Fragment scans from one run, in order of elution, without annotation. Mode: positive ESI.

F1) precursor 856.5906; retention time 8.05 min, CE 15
86.0962: 48 / 110.0703: 48 / 120.0805: 83 / 129.1032: 65 / 136.0743: 60 / 710.6984: 78 / 730.8774: 43 / 733.4702: 69 / 750.4305: 47 / 760.3919: 47 / 790.0853: 62 / 797.2582: 100 / 804.4033: 66 / 813.7595: 55 / 814.1256: 41 / 814.4217: 69 / 825.6472: 62 / 830.7288: 64 / 836.2678: 61 / 847.4365: 67 / 851.6008: 57 / 852.0207: 54

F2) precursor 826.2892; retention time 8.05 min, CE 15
70.0649: 80 / 84.0812: 74 / 86.0961: 72 / 120.0806: 64 / 129.1018: 77 / 136.0764: 63 / 634.2798: 69 / 726.1463: 71 / 762.1404: 68 / 770.4534: 71 / 771.3361: 93 / 790.8885: 57 / 791.4603: 99 / 808.8173: 63 / 809.9606: 100 / 814.7411: 74 / 816.6061: 76 / 816.9340: 58 / 818.4832: 56 / 820.0538: 91 / 822.1816: 58 / 824.6246: 61

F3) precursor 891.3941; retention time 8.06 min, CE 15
84.0816: 45 / 86.0962: 50 / 120.0806: 90 / 129.1028: 60 / 697.4530: 50 / 762.1443: 47 / 773.1356: 44 / 785.3981: 84 / 790.1841: 43 / 821.8626: 75 / 840.8363: 58 / 858.8113: 47 / 861.7880: 80 / 870.7298: 64 / 878.0680: 43 / 879.4587: 59 / 881.4844: 61 / 881.8126: 46 / 882.7709: 51 / 886.9560: 44 / 888.3667: 55 / 891.4062: 100

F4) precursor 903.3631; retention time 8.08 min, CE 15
86.0958: 62 / 136.0759: 64 / 484.7699: 62 / 658.2137: 73 / 745.2784: 100 / 772.0279: 91 / 783.2983: 79 / 787.7216: 80 / 819.1395: 65 / 858.8781: 76 / 865.6926: 80 / 866.8243: 77 / 870.6075: 62 / 872.5439: 63 / 872.5672: 64 / 872.9407: 81 / 886.5732: 95 / 889.5722: 71 / 892.7855: 78 / 893.5701: 74 / 898.3523: 95 / 900.5687: 79

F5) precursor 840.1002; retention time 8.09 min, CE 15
56.0761: 62 / 71.9451: 66 / 75.0235: 52 / 84.0801: 55 / 102.8505: 61 / 106.9584: 56 / 129.1021: 62 / 139.9797: 61 / 191.9953: 53 / 738.1567: 57 / 749.7999: 57 / 782.0683: 100 / 795.4434: 62 / 800.0193: 96 / 801.1988: 54 / 801.7930: 64 / 809.9462: 62 / 813.9366: 66 / 814.2072: 69 / 814.9793: 71 / 832.7360: 54 / 835.7400: 51

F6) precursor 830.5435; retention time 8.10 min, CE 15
70.0654: 53 / 110.0717: 63 / 120.0804: 79 / 129.1012: 94 / 136.0753: 75 / 568.2042: 59 / 657.7797: 47 / 727.3415: 75 / 729.2473: 61 / 730.3782: 63 / 743.3063: 54 / 747.7981: 63 / 760.1440: 59 / 775.9255: 49 / 803.8333: 81 / 804.7236: 100 / 812.6393: 60 / 817.1943: 66 / 818.6012: 43 / 824.7946: 45 / 827.5120: 60 / 828.2169: 80

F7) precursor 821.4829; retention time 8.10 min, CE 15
84.0802: 59 / 86.0963: 90 / 129.1018: 70 / 136.0760: 100 / 632.3209: 64 / 663.8228: 59 / 742.2067: 63 / 747.4810: 51 / 759.8085: 46 / 761.3336: 51 / 761.9860: 69 / 763.3417: 54 / 779.0874: 53 / 792.3412: 44 / 798.2072: 50 / 799.5082: 88 / 805.5723: 54 / 809.6406: 60 / 811.0064: 58 / 819.1962: 54 / 819.3187: 53 / 819.3483: 49

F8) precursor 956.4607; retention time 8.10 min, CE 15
841.0435: 58 / 845.2050: 71 / 847.1618: 100 / 881.8882: 51 / 894.1852: 41 / 899.5976: 54 / 911.5084: 47 / 915.2383: 42 / 925.9117: 65 / 927.2277: 49 / 928.6629: 47 / 941.5748: 58 / 945.5865: 44 / 947.6690: 60 / 947.8599: 42 / 948.7542: 51 / 950.4743: 73 / 951.7073: 43 / 951.8332: 42 / 954.2156: 63 / 954.6750: 53 / 956.4510: 47

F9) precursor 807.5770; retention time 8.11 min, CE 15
84.0797: 44 / 86.0969: 42 / 120.0803: 100 / 129.1015: 92 / 136.0751: 82 / 195.0768: 42 / 715.3212: 67 / 729.8149: 53 / 733.7556: 43 / 740.4570: 52 / 775.1083: 43 / 778.9284: 43 / 781.0881: 42 / 783.7744: 57 / 786.2366: 65 / 788.5569: 60 / 790.3506: 64 / 794.3064: 51 / 795.9553: 49 / 799.4689: 42 / 801.2853: 43 / 801.6793: 83

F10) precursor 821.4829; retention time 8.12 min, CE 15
70.0650: 57 / 84.0813: 92 / 86.0962: 87 / 120.0806: 77 / 129.1018: 98 / 136.0748: 75 / 609.1606: 62 / 685.3042: 77 / 747.8907: 72 / 748.7011: 72 / 774.8653: 93 / 785.1233: 77 / 792.9304: 56 / 796.4954: 63 / 798.0250: 85 / 803.5884: 64 / 808.0190: 64 / 810.0450: 56 / 812.1545: 100 / 813.3501: 64 / 814.6358: 60 / 818.8796: 75

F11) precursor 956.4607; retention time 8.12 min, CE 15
84.0817: 56 / 753.5960: 60 / 753.9147: 56 / 841.6805: 91 / 841.8238: 72 / 860.0035: 62 / 901.8467: 63 / 901.8812: 95 / 906.2363: 70 / 907.4940: 84 / 913.0479: 66 / 916.4021: 99 / 926.6342: 59 / 927.5661: 52 / 934.5328: 67 / 938.9883: 53 / 944.6923: 81 / 946.4756: 100 / 948.4656: 66 / 952.3218: 55 / 954.7405: 53 / 956.4746: 55

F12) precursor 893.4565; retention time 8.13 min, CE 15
66.0247: 77 / 66.9558: 84 / 69.0237: 71 / 86.0963: 60 / 110.1266: 85 / 120.0806: 65 / 129.1025: 91 / 136.0755: 63 / 171.2239: 56 / 173.8108: 65 / 785.7034: 58 / 788.5732: 93 / 799.8141: 100 / 807.6330: 52 / 820.2349: 67 / 850.9362: 70 / 851.8907: 81 / 863.8253: 64 / 872.1735: 66 / 880.1265: 62 / 890.7755: 61 / 891.6432: 72

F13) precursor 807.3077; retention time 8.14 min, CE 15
70.0652: 55 / 84.0821: 59 / 86.0964: 62 / 110.0712: 42 / 120.0814: 78 / 129.1017: 100 / 147.0612: 79 / 673.6074: 54 / 686.4117: 47 / 708.9134: 41 / 728.8222: 44 / 746.3384: 77 / 764.4220: 50 / 766.9022: 56 / 774.3186: 55 / 775.0020: 42 / 792.3141: 40 / 794.9416: 41 / 795.2967: 39 / 797.6666: 68 / 800.6465: 41 / 804.5690: 69

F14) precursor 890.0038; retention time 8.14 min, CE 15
86.0954: 53 / 120.0805: 55 / 129.1011: 50 / 136.0763: 49 / 709.6981: 52 / 740.9551: 46 / 753.2859: 70 / 800.1901: 70 / 800.7286: 48 / 841.1923: 56 / 845.0035: 100 / 860.9528: 60 / 863.8593: 83 / 863.9413: 63 / 880.2910: 48 / 880.9526: 52 / 882.1559: 55 / 882.3885: 51 / 887.2178: 56 / 887.3779: 60 / 888.3306: 72 / 890.0154: 56

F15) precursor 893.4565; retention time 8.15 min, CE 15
86.0958: 72 / 120.0812: 66 / 129.1016: 100 / 136.0746: 40 / 717.9260: 50 / 783.0422: 48 / 815.1335: 43 / 818.3082: 41 / 821.8740: 61 / 824.4952: 48 / 854.0088: 54 / 858.0682: 88 / 863.5101: 70 / 867.2800: 49 / 867.6485: 44 / 868.6836: 42 / 876.8955: 45 / 883.1863: 50 / 885.8028: 65 / 886.4547: 40 / 888.1522: 55 / 889.9561: 40

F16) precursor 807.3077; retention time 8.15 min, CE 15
70.0646: 55 / 84.0801: 72 / 86.0965: 65 / 110.0704: 54 / 120.0815: 77 / 136.0756: 100 / 586.7914: 48 / 692.6531: 83 / 701.0015: 43 / 715.8717: 65 / 739.8113: 64 / 751.4944: 47 / 760.3507: 56 / 761.3984: 50 / 767.2438: 45 / 771.5239: 65 / 772.1550: 68 / 779.2103: 54 / 786.7330: 75 / 788.3892: 42 / 790.5732: 48 / 795.7545: 61

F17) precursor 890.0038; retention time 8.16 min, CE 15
86.0968: 51 / 120.0808: 56 / 129.1021: 38 / 769.8372: 42 / 784.8271: 45 / 786.5652: 49 / 795.5665: 53 / 797.7261: 49 / 815.4438: 39 / 830.7780: 100 / 839.2951: 53 / 845.3177: 62 / 858.9647: 59 / 860.6464: 68 / 864.2952: 37 / 865.5363: 39 / 867.4828: 45 / 867.9327: 44 / 878.3537: 43 / 879.2736: 36 / 887.2573: 41 / 887.9536: 44

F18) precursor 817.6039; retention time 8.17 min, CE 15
56.9849: 76 / 57.9388: 56 / 79.0637: 67 / 86.0967: 61 / 96.0765: 58 / 106.8746: 60 / 128.9093: 50 / 129.1019: 53 / 129.8455: 73 / 134.8938: 57 / 146.8155: 52 / 186.9240: 100 / 667.2468: 50 / 772.5756: 75 / 778.6085: 66 / 782.4288: 65 / 788.5326: 59 / 801.5909: 64 / 804.5240: 65 / 811.3758: 57 / 811.3890: 67 / 815.8314: 53

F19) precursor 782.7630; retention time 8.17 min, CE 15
84.0439: 39 / 84.0813: 85 / 86.0965: 56 / 120.0811: 91 / 129.1015: 54 / 136.0758: 67 / 685.0582: 43 / 722.2167: 40 / 726.2463: 37 / 726.7590: 62 / 735.8610: 39 / 737.0545: 57 / 742.9631: 48 / 744.6677: 36 / 748.2984: 47 / 750.6858: 40 / 755.4003: 67 / 760.4012: 35 / 764.2125: 100 / 776.2945: 51 / 779.9627: 41 / 780.7622: 83

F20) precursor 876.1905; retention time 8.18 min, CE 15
84.0806: 55 / 86.0965: 92 / 120.0798: 52 / 129.1043: 43 / 136.0751: 37 / 583.5643: 52 / 667.3975: 38 / 735.8444: 35 / 743.7822: 44 / 746.8044: 39 / 777.8809: 52 / 802.0590: 38 / 804.6023: 63 / 809.8644: 37 / 831.7862: 42 / 837.5842: 38 / 850.0202: 36 / 855.8651: 52 / 861.9889: 36 / 870.2831: 42 / 873.2562: 100 / 874.0332: 49

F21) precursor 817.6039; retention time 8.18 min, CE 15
70.0649: 80 / 86.0962: 54 / 120.0810: 62 / 129.1013: 57 / 159.0904: 42 / 699.0297: 43 / 701.6321: 53 / 716.5078: 50 / 731.0597: 52 / 750.1709: 75 / 750.8776: 53 / 756.2240: 44 / 758.2994: 100 / 761.0540: 90 / 768.3833: 43 / 768.8914: 44 / 775.7148: 50 / 780.4141: 77 / 796.8865: 45 / 800.3206: 59 / 802.0250: 49 / 808.0933: 93

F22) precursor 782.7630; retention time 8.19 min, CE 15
84.0802: 80 / 86.0958: 59 / 120.0809: 74 / 129.1018: 74 / 136.0756: 84 / 296.1637: 93 / 551.5052: 55 / 691.3820: 53 / 706.3868: 50 / 708.3766: 54 / 741.7183: 65 / 747.8257: 100 / 750.4822: 49 / 754.4632: 58 / 758.5569: 80 / 761.0627: 50 / 763.7185: 76 / 772.6838: 44 / 773.2490: 49 / 778.3775: 48 / 778.8871: 79 / 779.0331: 85

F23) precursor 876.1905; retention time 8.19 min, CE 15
86.0974: 52 / 110.0722: 59 / 120.0812: 77 / 129.1022: 76 / 136.0763: 76 / 708.6199: 53 / 709.9372: 55 / 738.7748: 95 / 754.6252: 62 / 827.2667: 57 / 829.3484: 66 / 831.1395: 72 / 837.8237: 100 / 846.7041: 78 / 852.0696: 56 / 856.9163: 54 / 857.2248: 72 / 858.0801: 83 / 866.7863: 58 / 869.5658: 63 / 871.6918: 62 / 873.3734: 65

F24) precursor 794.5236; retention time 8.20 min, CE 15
70.0650: 66 / 72.0813: 48 / 84.0798: 76 / 86.0963: 96 / 120.0806: 100 / 129.1014: 99 / 136.0748: 49 / 717.4243: 54 / 723.0472: 61 / 745.5955: 86 / 767.9037: 67 / 769.4613: 84 / 771.3095: 48 / 771.4146: 50 / 772.6070: 54 / 778.7551: 48 / 784.8436: 52 / 786.5672: 59 / 787.1016: 68 / 789.3550: 67 / 792.2529: 50 / 793.0041: 79

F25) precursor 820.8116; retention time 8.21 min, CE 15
59.9862: 43 / 67.0059: 50 / 71.9983: 44 / 75.0781: 83 / 78.0321: 93 / 84.0808: 46 / 85.0799: 45 / 88.0594: 45 / 106.0333: 48 / 109.0487: 45 / 110.0714: 45 / 120.0806: 62 / 123.8634: 55 / 129.8971: 58 / 136.0751: 64 / 168.9741: 84 / 274.9088: 82 / 730.1783: 44 / 736.4821: 100 / 784.6359: 72 / 799.7718: 81 / 812.0900: 70

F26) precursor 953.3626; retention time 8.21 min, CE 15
69.9644: 82 / 120.0804: 34 / 129.1016: 41 / 151.9760: 44 / 318.9945: 71 / 772.7623: 35 / 803.9716: 72 / 857.7202: 35 / 869.3859: 63 / 869.4530: 37 / 880.8817: 49 / 899.2958: 55 / 901.3035: 45 / 911.7165: 63 / 929.4782: 51 / 943.2959: 59 / 944.4504: 100 / 944.6279: 35 / 945.2368: 49 / 947.5272: 42 / 949.2091: 48 / 950.9146: 63

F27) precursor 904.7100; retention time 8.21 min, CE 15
84.0802: 56 / 120.0800: 73 / 129.1016: 59 / 136.0750: 78 / 712.4387: 54 / 760.9079: 57 / 788.9492: 44 / 804.4624: 60 / 824.9308: 53 / 826.4504: 86 / 832.0458: 55 / 837.1072: 51 / 845.2658: 100 / 848.4220: 43 / 868.9906: 96 / 871.3895: 45 / 880.8764: 45 / 885.0511: 46 / 886.2324: 50 / 893.6807: 52 / 898.9634: 48 / 900.7850: 79

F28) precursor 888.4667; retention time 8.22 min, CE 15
70.0649: 39 / 86.0964: 42 / 120.0805: 40 / 129.1011: 36 / 136.0746: 45 / 723.6738: 47 / 769.1673: 47 / 785.0759: 39 / 813.4017: 35 / 827.5464: 35 / 831.2239: 37 / 835.2703: 39 / 846.5306: 61 / 855.3339: 36 / 860.4689: 60 / 863.8442: 40 / 877.2982: 39 / 878.6519: 36 / 883.7252: 45 / 884.7265: 36 / 885.1357: 61 / 886.8077: 100

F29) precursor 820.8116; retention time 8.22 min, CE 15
72.0816: 37 / 84.0805: 97 / 86.0962: 54 / 120.0806: 87 / 129.1021: 51 / 136.0750: 100 / 670.7239: 50 / 715.9147: 39 / 743.5036: 47 / 762.0182: 37 / 767.7551: 65 / 777.2576: 74 / 786.0516: 85 / 787.4984: 46 / 796.0971: 36 / 796.4607: 58 / 797.1649: 47 / 804.5232: 65 / 815.6447: 39 / 816.1191: 52 / 817.0452: 40 / 817.4027: 47

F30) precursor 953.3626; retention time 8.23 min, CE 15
86.0968: 21 / 129.1013: 28 / 136.0751: 20 / 794.2311: 22 / 806.5347: 21 / 809.4293: 28 / 823.8694: 20 / 881.2195: 19 / 896.8790: 41 / 914.5593: 44 / 919.2651: 32 / 926.5145: 34 / 927.7797: 22 / 930.2863: 37 / 936.2741: 20 / 939.9506: 21 / 943.5338: 23 / 946.5267: 20 / 950.2829: 32 / 950.7404: 25 / 951.8356: 27 / 953.3684: 100

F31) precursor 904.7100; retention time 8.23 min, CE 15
86.0965: 47 / 120.0816: 63 / 129.1017: 60 / 136.0754: 63 / 756.3493: 66 / 786.0891: 51 / 833.8671: 65 / 851.3445: 46 / 855.0482: 89 / 855.1200: 48 / 865.1491: 59 / 869.5342: 56 / 869.9799: 46 / 871.2238: 100 / 872.4998: 76 / 872.6215: 65 / 873.5184: 73 / 881.2904: 53 / 884.7305: 64 / 886.9959: 57 / 895.5966: 48 / 903.0950: 68

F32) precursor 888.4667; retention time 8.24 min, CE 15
86.0955: 60 / 120.0810: 81 / 129.1007: 72 / 737.4269: 51 / 758.0212: 73 / 788.5543: 54 / 794.7483: 65 / 795.0219: 77 / 821.8882: 71 / 823.0038: 65 / 823.4553: 67 / 836.2654: 57 / 836.9367: 48 / 856.2759: 54 / 858.9490: 47 / 862.5583: 70 / 865.0609: 84 / 865.8002: 55 / 878.9155: 100 / 883.2897: 62 / 883.3649: 56 / 886.0075: 72

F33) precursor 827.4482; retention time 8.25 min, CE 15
50.8956: 45 / 56.0139: 83 / 76.9787: 66 / 84.0437: 40 / 84.0812: 46 / 86.0960: 40 / 93.9398: 70 / 106.8650: 44 / 110.8741: 49 / 116.0907: 57 / 120.0762: 42 / 120.0813: 53 / 129.1019: 46 / 136.0759: 44 / 206.0383: 54 / 239.8278: 43 / 264.9596: 56 / 748.1448: 65 / 749.6599: 100 / 776.4063: 44 / 801.8856: 46 / 806.2640: 56

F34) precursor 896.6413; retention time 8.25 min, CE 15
84.0811: 43 / 86.0970: 66 / 120.0794: 78 / 129.1012: 72 / 136.0757: 81 / 791.6508: 49 / 812.5443: 98 / 822.5715: 63 / 827.8494: 67 / 830.4821: 48 / 830.6053: 53 / 844.1431: 100 / 859.4590: 42 / 865.6010: 48 / 874.1775: 50 / 876.1363: 48 / 879.0145: 48 / 886.8035: 72 / 888.5963: 44 / 893.4743: 65 / 893.9817: 85 / 894.8077: 67

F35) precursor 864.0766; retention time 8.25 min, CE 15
84.0802: 48 / 120.0804: 66 / 136.0755: 71 / 227.8047: 81 / 762.5930: 47 / 764.1896: 72 / 772.3066: 38 / 772.7137: 36 / 800.3165: 47 / 819.1452: 42 / 828.8685: 44 / 841.0341: 37 / 841.7037: 43 / 845.4355: 100 / 845.5848: 37 / 851.0082: 38 / 851.5953: 40 / 855.1513: 48 / 856.1853: 81 / 856.2884: 65 / 858.3220: 89 / 862.4207: 51

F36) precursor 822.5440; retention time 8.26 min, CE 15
84.0801: 60 / 86.0965: 99 / 120.0806: 68 / 129.1022: 95 / 136.0762: 63 / 247.9051: 100 / 657.0690: 64 / 696.8237: 60 / 711.0227: 83 / 726.3644: 76 / 729.9203: 66 / 767.9006: 56 / 768.2376: 62 / 774.5561: 79 / 790.5162: 74 / 798.6025: 92 / 802.3992: 88 / 808.2668: 63 / 809.8489: 57 / 812.8902: 60 / 818.7198: 67 / 819.5660: 92

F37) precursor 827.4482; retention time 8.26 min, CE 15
70.0648: 100 / 84.0810: 64 / 86.0964: 75 / 120.0811: 51 / 129.1022: 74 / 136.0755: 48 / 668.4223: 49 / 734.8060: 49 / 752.9946: 52 / 762.2573: 46 / 770.9177: 93 / 775.8196: 47 / 778.0634: 50 / 786.4670: 49 / 801.9122: 62 / 805.4501: 47 / 812.0211: 47 / 813.8040: 67 / 816.3397: 60 / 816.5146: 49 / 819.5027: 83 / 825.1320: 57

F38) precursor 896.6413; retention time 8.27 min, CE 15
84.0803: 41 / 86.0961: 68 / 120.0802: 77 / 129.1020: 45 / 757.6118: 67 / 765.5306: 39 / 773.7722: 68 / 783.8171: 52 / 790.3421: 52 / 805.4297: 45 / 835.2054: 74 / 846.8188: 66 / 849.0694: 53 / 853.0688: 42 / 860.8338: 100 / 861.3621: 41 / 866.5660: 52 / 870.0049: 38 / 877.8226: 37 / 881.0395: 40 / 885.0800: 46 / 889.5339: 43

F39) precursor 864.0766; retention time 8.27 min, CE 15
84.0806: 61 / 120.0810: 45 / 129.1016: 100 / 136.0751: 64 / 726.9029: 47 / 742.0317: 65 / 751.2329: 46 / 754.3268: 52 / 778.5333: 46 / 790.3965: 49 / 800.8309: 63 / 803.0224: 59 / 813.2490: 70 / 823.3550: 61 / 829.6974: 75 / 832.3285: 46 / 838.9314: 48 / 842.1180: 48 / 843.6758: 79 / 850.2690: 54 / 854.9461: 63 / 857.5835: 67

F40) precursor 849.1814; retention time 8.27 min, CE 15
70.0649: 47 / 84.0800: 40 / 86.0963: 68 / 120.0801: 41 / 129.1013: 67 / 136.0753: 52 / 676.2202: 48 / 734.8475: 44 / 760.1008: 45 / 777.6772: 71 / 788.3060: 57 / 789.6090: 41 / 802.6017: 40 / 808.4473: 100 / 809.0934: 44 / 820.6667: 42 / 835.1019: 65 / 838.3477: 45 / 838.3620: 49 / 846.1709: 100 / 846.6656: 39 / 846.7339: 51

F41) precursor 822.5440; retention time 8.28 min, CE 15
70.0643: 42 / 84.0803: 79 / 86.0961: 62 / 110.0706: 52 / 120.0786: 45 / 129.1021: 65 / 650.3532: 43 / 698.5292: 54 / 724.5818: 49 / 729.9020: 53 / 743.4029: 42 / 758.5991: 44 / 760.0432: 98 / 762.4325: 91 / 762.5403: 45 / 762.8802: 46 / 772.9752: 100 / 773.9449: 51 / 802.3183: 99 / 803.4274: 48 / 816.5340: 54 / 816.7892: 44

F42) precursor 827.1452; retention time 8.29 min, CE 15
52.0488: 83 / 52.9246: 42 / 53.0780: 44 / 63.0262: 80 / 63.9885: 82 / 65.9687: 48 / 79.0860: 73 / 83.0642: 63 / 86.0956: 47 / 89.9850: 66 / 104.8802: 57 / 120.0810: 45 / 137.0443: 50 / 162.9133: 42 / 174.0399: 44 / 279.7318: 70 / 424.3879: 50 / 468.0453: 81 / 761.0358: 80 / 802.5410: 61 / 811.1382: 51 / 815.4681: 100

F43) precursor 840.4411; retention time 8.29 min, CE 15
84.0809: 59 / 86.0970: 86 / 120.0806: 100 / 129.1017: 94 / 136.0753: 71 / 631.4025: 43 / 723.6729: 49 / 729.3424: 61 / 747.2298: 44 / 749.1879: 43 / 750.2751: 46 / 790.0710: 46 / 799.3617: 49 / 808.1718: 47 / 812.1548: 52 / 814.0709: 71 / 819.0421: 42 / 830.0709: 52 / 833.7379: 41 / 834.0283: 58 / 836.6661: 53 / 838.6563: 58

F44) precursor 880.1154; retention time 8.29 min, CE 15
84.0808: 58 / 86.0960: 76 / 120.0797: 65 / 129.1030: 61 / 136.0754: 100 / 725.1807: 57 / 751.7448: 44 / 758.2470: 62 / 799.2209: 43 / 817.3540: 45 / 822.5544: 52 / 829.4486: 48 / 830.7783: 74 / 835.6871: 60 / 837.9157: 47 / 840.0330: 54 / 847.9914: 52 / 851.8499: 53 / 852.1434: 50 / 856.1672: 53 / 862.1257: 43 / 863.2963: 75

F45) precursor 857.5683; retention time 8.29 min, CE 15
84.0805: 72 / 86.0965: 61 / 120.0810: 93 / 129.1024: 56 / 136.0751: 60 / 629.1926: 50 / 761.2942: 100 / 762.2009: 74 / 782.8348: 92 / 794.2355: 51 / 810.6895: 58 / 814.0187: 54 / 820.1030: 56 / 823.4004: 63 / 840.4567: 52 / 840.4852: 51 / 846.2521: 76 / 846.2984: 50 / 847.4726: 77 / 848.9613: 92 / 855.7733: 69 / 855.8224: 50

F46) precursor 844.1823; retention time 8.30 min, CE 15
70.0661: 44 / 84.0805: 81 / 86.0964: 59 / 120.0800: 57 / 129.1025: 100 / 136.0758: 46 / 145.1908: 52 / 673.7361: 91 / 698.2208: 44 / 720.6852: 54 / 722.4270: 59 / 735.5419: 97 / 741.2780: 46 / 756.4212: 45 / 792.5888: 52 / 806.3787: 86 / 811.1415: 67 / 815.0993: 61 / 828.8327: 49 / 835.4274: 46 / 838.3544: 49 / 842.0523: 59

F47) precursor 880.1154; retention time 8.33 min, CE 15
86.0960: 60 / 120.0805: 36 / 129.1026: 58 / 136.0756: 68 / 681.0139: 44 / 783.0903: 44 / 783.7079: 50 / 800.2610: 87 / 813.5258: 44 / 813.7239: 96 / 815.0156: 63 / 832.0409: 37 / 833.2036: 39 / 846.4377: 44 / 848.6823: 41 / 853.5987: 49 / 859.3463: 48 / 862.4445: 52 / 871.8353: 52 / 872.4265: 42 / 876.8514: 36 / 877.9155: 100

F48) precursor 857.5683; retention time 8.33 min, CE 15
84.0804: 50 / 86.0967: 71 / 120.0819: 78 / 129.1006: 71 / 693.5679: 57 / 743.2408: 55 / 757.0433: 59 / 770.4045: 55 / 784.7720: 100 / 810.9389: 76 / 820.6144: 54 / 821.2524: 54 / 832.0321: 54 / 833.2177: 75 / 837.6180: 59 / 839.8645: 61 / 839.8793: 71 / 841.8591: 55 / 843.5856: 59 / 847.0525: 74 / 852.6019: 93 / 853.0692: 64

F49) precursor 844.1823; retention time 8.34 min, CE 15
70.0640: 51 / 84.0814: 44 / 86.0973: 43 / 120.0815: 100 / 129.1017: 98 / 136.0757: 95 / 659.7429: 63 / 698.2783: 56 / 700.6994: 44 / 721.6070: 58 / 782.1582: 43 / 791.8105: 53 / 797.0065: 49 / 797.9390: 46 / 811.0103: 55 / 826.7691: 72 / 827.4564: 44 / 829.3422: 63 / 829.9091: 54 / 839.4214: 45 / 841.1686: 48 / 841.5585: 55

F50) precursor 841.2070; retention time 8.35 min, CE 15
61.0331: 62 / 64.9441: 81 / 66.8848: 76 / 69.0383: 64 / 78.0398: 75 / 84.0805: 70 / 86.0959: 54 / 89.0520: 60 / 97.9865: 82 / 109.0335: 71 / 129.1018: 61 / 157.9701: 54 / 227.8674: 89 / 414.0980: 72 / 766.2372: 83 / 769.6888: 80 / 788.9838: 66 / 801.6749: 100 / 805.8137: 58 / 807.3986: 77 / 817.2327: 76 / 832.5742: 58

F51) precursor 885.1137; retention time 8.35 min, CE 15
84.0800: 62 / 86.0967: 94 / 120.0807: 74 / 129.1010: 56 / 136.0758: 58 / 718.0706: 63 / 757.8172: 64 / 799.8962: 93 / 803.7495: 100 / 803.9738: 57 / 823.9902: 67 / 828.4490: 64 / 831.9349: 67 / 833.7856: 82 / 846.0201: 62 / 862.0131: 66 / 865.8237: 79 / 867.5954: 82 / 869.6185: 70 / 871.4846: 65 / 874.9174: 58 / 883.3876: 99

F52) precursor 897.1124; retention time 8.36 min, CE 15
86.0964: 52 / 120.0813: 55 / 129.1019: 61 / 136.0752: 38 / 739.6586: 40 / 763.2623: 71 / 844.0539: 81 / 849.7077: 40 / 852.8624: 86 / 857.1526: 80 / 857.9362: 93 / 859.5423: 54 / 865.0662: 82 / 872.6757: 63 / 874.5037: 52 / 878.3276: 100 / 883.8940: 44 / 893.9684: 50 / 894.0143: 39 / 894.0404: 78 / 895.0471: 73 / 895.4621: 69

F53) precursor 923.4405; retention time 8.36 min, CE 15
129.1017: 47 / 708.7767: 40 / 737.3097: 32 / 800.5430: 30 / 810.9564: 46 / 846.7860: 40 / 851.0075: 32 / 853.9233: 100 / 857.9913: 34 / 859.2602: 34 / 859.6336: 40 / 861.1599: 45 / 873.3542: 31 / 875.3829: 32 / 881.2512: 30 / 893.6521: 29 / 901.5980: 38 / 907.5731: 30 / 912.1119: 30 / 914.7563: 40 / 917.2249: 83 / 918.4166: 30

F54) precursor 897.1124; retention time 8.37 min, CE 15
86.0962: 49 / 120.0807: 50 / 129.1018: 68 / 136.0756: 43 / 743.3201: 92 / 771.3021: 100 / 779.8979: 50 / 794.6035: 43 / 799.9473: 44 / 805.1404: 93 / 814.2369: 44 / 841.0402: 46 / 841.4532: 55 / 846.9047: 79 / 851.1796: 63 / 854.5270: 51 / 867.5175: 46 / 870.0110: 73 / 882.4068: 58 / 889.3801: 63 / 892.0645: 48 / 895.4778: 74

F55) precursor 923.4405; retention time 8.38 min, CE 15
70.0650: 42 / 116.8407: 75 / 740.9531: 40 / 805.1503: 42 / 812.2225: 60 / 822.4001: 46 / 839.7854: 46 / 848.5235: 43 / 850.3068: 100 / 851.8287: 39 / 852.2543: 39 / 859.6927: 62 / 867.2347: 65 / 867.4346: 73 / 887.8011: 41 / 891.9631: 64 / 897.3567: 40 / 911.2152: 42 / 912.5970: 43 / 918.1417: 45 / 918.3524: 88 / 919.8747: 36

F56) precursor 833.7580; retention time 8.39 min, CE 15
51.0806: 50 / 55.0838: 79 / 56.0238: 56 / 78.0910: 48 / 79.0500: 47 / 80.8876: 77 / 83.1037: 52 / 87.8642: 79 / 93.8809: 46 / 114.8604: 64 / 202.9192: 58 / 745.5148: 77 / 757.3833: 71 / 763.5350: 53 / 767.8579: 100 / 783.7957: 47 / 793.3154: 47 / 795.4759: 83 / 801.6441: 46 / 821.9940: 69 / 822.4206: 65 / 830.7974: 79

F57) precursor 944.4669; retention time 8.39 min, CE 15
84.0802: 40 / 120.0789: 38 / 125.0865: 95 / 136.0763: 45 / 805.3426: 39 / 814.2677: 41 / 817.0360: 38 / 823.8693: 37 / 860.0602: 55 / 861.2816: 52 / 876.2433: 43 / 877.1517: 43 / 895.8731: 54 / 900.5326: 44 / 910.6769: 60 / 913.0020: 36 / 915.0015: 47 / 915.9674: 100 / 918.8328: 41 / 932.3006: 39 / 933.9719: 37 / 942.2423: 39

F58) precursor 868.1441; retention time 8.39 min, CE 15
86.0963: 78 / 110.0711: 46 / 120.0806: 49 / 129.1017: 47 / 136.0754: 48 / 718.9221: 75 / 741.6317: 95 / 759.9539: 41 / 788.3954: 46 / 789.9083: 42 / 801.0683: 100 / 803.7341: 93 / 814.5959: 97 / 834.4324: 47 / 846.0021: 54 / 850.4598: 39 / 851.1801: 79 / 854.2470: 60 / 860.4912: 41 / 864.1737: 72 / 864.4469: 55 / 866.0015: 62

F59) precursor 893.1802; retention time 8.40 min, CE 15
129.1011: 91 / 136.0751: 69 / 677.7623: 100 / 694.5007: 54 / 720.3483: 53 / 749.1774: 68 / 783.6164: 50 / 824.4933: 48 / 835.2818: 57 / 838.8104: 62 / 844.7030: 57 / 850.0583: 59 / 865.1893: 64 / 868.6068: 50 / 876.8929: 69 / 882.2292: 52 / 883.2119: 68 / 883.7120: 51 / 885.3358: 60 / 885.4895: 78 / 887.5497: 61 / 889.9947: 61

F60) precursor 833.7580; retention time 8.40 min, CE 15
70.0646: 54 / 84.0810: 49 / 86.0969: 53 / 110.0709: 51 / 120.0801: 100 / 136.0756: 75 / 572.3098: 56 / 613.1914: 60 / 684.6120: 41 / 732.3057: 53 / 760.9962: 56 / 767.0623: 44 / 776.1371: 42 / 778.8185: 54 / 787.0574: 44 / 793.9977: 49 / 798.0774: 52 / 802.7257: 66 / 813.3610: 59 / 817.6951: 43 / 830.0536: 44 / 832.2048: 71

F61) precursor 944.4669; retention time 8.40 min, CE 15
84.0798: 38 / 770.0583: 38 / 830.1062: 50 / 838.7347: 51 / 839.1314: 38 / 841.9737: 42 / 860.3691: 63 / 864.1917: 87 / 864.4392: 54 / 866.0382: 39 / 901.5242: 43 / 903.8260: 43 / 907.6461: 64 / 920.1183: 41 / 930.2716: 39 / 937.7239: 100 / 939.3769: 38 / 939.6229: 41 / 941.0380: 43 / 941.3094: 43 / 941.9299: 65 / 942.3233: 40

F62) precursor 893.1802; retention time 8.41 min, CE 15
86.0961: 55 / 120.0810: 72 / 129.1024: 61 / 678.3622: 44 / 717.9282: 48 / 728.4212: 55 / 847.6796: 52 / 854.0419: 45 / 861.8751: 57 / 862.2025: 48 / 862.3442: 54 / 868.8309: 95 / 869.9402: 95 / 870.1467: 50 / 878.0709: 71 / 879.0469: 63 / 880.8038: 52 / 882.9586: 58 / 883.2163: 66 / 883.2762: 100 / 889.5528: 46 / 890.2443: 49

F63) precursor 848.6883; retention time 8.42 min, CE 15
55.0011: 82 / 88.9896: 61 / 91.9590: 55 / 166.8497: 58 / 177.1994: 74 / 192.1414: 66 / 224.0634: 64 / 753.7359: 80 / 754.4342: 66 / 760.4052: 83 / 770.3442: 82 / 771.7543: 100 / 772.0997: 67 / 800.2090: 51 / 807.6500: 51 / 808.2293: 54 / 823.8950: 94 / 824.5002: 56 / 825.3630: 99 / 829.7705: 78 / 831.7703: 57 / 845.0373: 67

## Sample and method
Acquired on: Waters SYNAPT G2-S
